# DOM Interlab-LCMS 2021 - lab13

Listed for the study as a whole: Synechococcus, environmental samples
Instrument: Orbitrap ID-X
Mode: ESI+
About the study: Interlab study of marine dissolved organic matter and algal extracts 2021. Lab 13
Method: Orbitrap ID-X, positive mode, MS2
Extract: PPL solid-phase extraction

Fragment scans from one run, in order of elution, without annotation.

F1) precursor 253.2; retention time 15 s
69.1 (52), 81.2 (57), 95.2 (65), 109.2 (55), 114.1 (94), 126.1 (145), 132.1 (999), 133.2 (50), 141.2 (61), 150.1 (200), 171.1 (222), 173.5 (92), 189.1 (116), 193.3 (55), 194.1 (440), 197.3 (83), 212.2 (984), 221.4 (72), 230.2 (69), 230.2 (60), 230.2 (298), 253.3 (59)

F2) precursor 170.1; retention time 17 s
56.0 (266), 92.1 (40), 93.1 (48), 97.1 (60), 115.1 (999), 129.1 (323), 138.1 (62), 147.1 (228), 170.3 (164)

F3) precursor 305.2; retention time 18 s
146.0 (112), 164.0 (420), 173.5 (54), 173.5 (51), 174.0 (415), 191.1 (56), 192.1 (466), 209.1 (233), 224.1 (55), 227.1 (63), 236.1 (629), 237.1 (73), 241.1 (125), 247.1 (52), 254.1 (999), 259.1 (70), 264.1 (44), 265.1 (172), 277.2 (210), 282.2 (113), 305.5 (47)

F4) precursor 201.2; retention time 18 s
73.0 (48), 114.1 (72), 116.1 (164), 132.1 (999), 134.1 (76), 150.1 (515), 160.1 (192), 173.2 (94), 178.2 (208)

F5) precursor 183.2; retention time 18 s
57.0 (181), 73.0 (124), 91.0 (89), 98.1 (57), 114.1 (999), 119.1 (73), 132.1 (167), 142.1 (181), 160.1 (64)

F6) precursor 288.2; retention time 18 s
181.1 (67), 209.1 (197), 227.1 (999), 237.1 (63), 250.2 (62), 255.1 (295), 265.1 (130), 283.2 (322)

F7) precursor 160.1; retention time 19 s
57.0 (175), 60.1 (75), 71.0 (46), 73.0 (158), 91.0 (117), 114.1 (360), 116.1 (264), 132.1 (999), 150.1 (205)

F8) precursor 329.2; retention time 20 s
209.1 (162), 227.1 (842), 237.1 (109), 250.2 (57), 255.1 (419), 265.1 (400), 283.2 (999), 284.2 (50), 306.2 (77)

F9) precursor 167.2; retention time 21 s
57.0 (76), 57.1 (89), 79.1 (55), 85.0 (999), 93.2 (51), 103.1 (57), 103.1 (205), 107.2 (102), 109.2 (90), 121.1 (74), 121.2 (40), 149.2 (42), 149.2 (60), 167.2 (48), 167.3 (104)

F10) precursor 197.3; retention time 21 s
73.0 (611), 74.0 (186), 91.0 (350), 92.0 (159), 95.2 (105), 107.2 (126), 114.1 (999), 115.1 (321), 115.1 (183), 116.1 (197), 119.2 (114), 123.2 (111), 132.1 (530), 133.1 (132), 133.1 (140), 133.2 (114), 135.3 (100), 137.2 (118), 155.1 (96), 165.3 (90), 179.3 (181), 197.3 (221)

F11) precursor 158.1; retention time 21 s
55.0 (116), 57.0 (66), 57.1 (162), 58.1 (73), 71.0 (88), 84.7 (49), 95.2 (63), 98.1 (54), 102.2 (264), 107.1 (56), 112.1 (100), 114.1 (140), 117.1 (93), 120.1 (54), 130.1 (496), 140.1 (61), 148.1 (123), 158.1 (377), 158.3 (363), 158.3 (66), 158.3 (999), 158.3 (72)

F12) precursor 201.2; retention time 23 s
73.0 (51), 114.1 (69), 116.1 (175), 132.1 (999), 134.1 (70), 150.1 (540), 160.1 (191), 173.2 (106), 178.2 (235)
